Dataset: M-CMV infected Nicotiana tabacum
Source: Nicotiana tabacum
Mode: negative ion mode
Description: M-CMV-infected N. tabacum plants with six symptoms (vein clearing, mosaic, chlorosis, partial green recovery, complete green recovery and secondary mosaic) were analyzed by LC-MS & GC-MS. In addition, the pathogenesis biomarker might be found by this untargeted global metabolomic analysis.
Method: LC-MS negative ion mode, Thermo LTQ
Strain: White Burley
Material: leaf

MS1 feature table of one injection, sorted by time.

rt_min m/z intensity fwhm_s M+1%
5.82 653.6 6.8e3 3 -
5.82 106.2 6.7e3 2 -
5.83 874.7 2.1e4 42 53
5.83 744.6 1.4e4 5 -
5.83 659.2 1.2e4 2 -
5.83 329.5 7.0e3 2 -
5.83 789.5 3.5e4 5 52
5.83 802.9 1.2e4 4 -
5.83 372.7 1.0e4 4 -
5.83 311.5 7.2e3 9 -
5.83 712.6 6.0e3 5 -
5.83 888.6 6.0e3 4 -
5.84 398.9 5.5e4 2 -
5.84 420.0 1.6e4 3 44
5.84 394.2 1.2e4 3 -
5.84 354.0 9.3e3 3 -
5.85 400.9 3.5e6 3 17
5.85 357.1 1.7e6 3 23
5.85 715.2 4.8e5 3 37
5.85 356.5 3.3e5 3 -
5.85 135.0 2.0e5 3 6
5.85 91.0 1.5e5 3 -
5.85 432.8 5.1e4 3 25
5.85 418.5 3.0e4 4 -
5.85 375.1 2.7e4 3 35
5.85 393.2 2.1e4 3 -
5.85 417.5 2.0e4 6 -
5.85 704.2 1.5e4 3 28
5.85 671.2 1.2e4 4 -
5.85 167.1 1.0e4 3 -
5.85 395.4 1.0e4 6 -
5.85 416.9 1.0e4 3 -
5.85 829.7 7.1e3 4 -
5.85 774.8 6.5e3 3 -
5.85 414.9 6.4e3 3 -
5.85 403.3 2.0e5 7 -
5.85 717.5 8.4e4 4 30
5.85 432.0 3.8e4 3 -
5.85 419.1 2.9e4 3 -
5.85 430.9 1.9e4 2 -
5.85 761.7 1.9e4 16 -
5.85 917.6 1.4e4 3 57
5.85 887.0 1.3e4 6 -
5.85 688.7 1.2e4 3 -
5.85 802.3 1.1e4 3 -
5.85 670.8 9.5e3 3 -
5.85 429.6 6.6e3 3 -
5.86 400.1 6.4e5 3 -
5.86 703.2 2.0e4 4 -
5.86 185.1 1.9e4 93 -
5.86 689.2 1.6e4 4 58
5.86 916.7 1.5e4 2 -
5.86 748.5 1.0e4 4 -
5.86 811.6 9.5e3 3 33
5.86 672.4 9.1e3 3 57
5.86 804.3 8.1e3 3 -
5.86 829.0 6.2e3 6 -
5.87 731.8 6.9e3 6 -
5.88 789.7 2.1e4 23 -
5.88 513.3 1.3e4 3 32
5.88 924.3 7.8e3 3 -
5.88 745.3 1.9e5 6 48
5.88 648.8 2.9e4 6 -
5.88 405.5 1.9e4 20 -
5.88 773.7 9.7e3 21 -
5.88 448.6 7.7e3 15 -
5.88 661.8 7.6e3 6 -
5.88 636.8 5.9e3 5 -
5.89 518.6 1.4e4 15 -
5.89 621.8 9.0e3 23 -
5.89 106.2 8.5e3 5 -
5.90 506.8 8.2e3 10 48
5.90 297.4 6.1e3 3 -
5.91 873.0 9.1e3 4 -
5.91 923.5 6.7e3 4 -
5.92 186.1 2.8e4 94 -
5.92 556.3 9.0e3 3 -
5.93 480.5 1.4e5 2 31
5.93 542.0 3.8e4 2 38
5.94 873.6 2.9e4 48 -
5.94 886.6 8.3e3 2 -
5.94 407.1 6.6e3 3 -
5.94 541.2 6.2e3 2 -
5.94 776.8 6.0e3 3 -
5.95 396.4 7.3e3 4 -
5.96 711.6 8.8e3 9 -
5.97 334.5 6.9e3 3 34
5.98 862.4 6.8e3 8 -
5.99 861.6 7.3e3 5 -
5.99 787.6 6.4e3 5 -
6.00 669.5 9.3e3 5 53
6.00 353.1 9.8e3 2 -
6.00 872.9 8.0e3 4 -
6.01 383.6 1.1e4 3 30
6.01 396.8 9.6e3 2 -
6.02 736.6 6.7e3 3 -
6.03 92.2 1.2e4 5 -
6.05 847.4 9.5e3 24 -
6.05 567.6 8.6e3 3 45
6.06 861.3 1.4e4 11 -
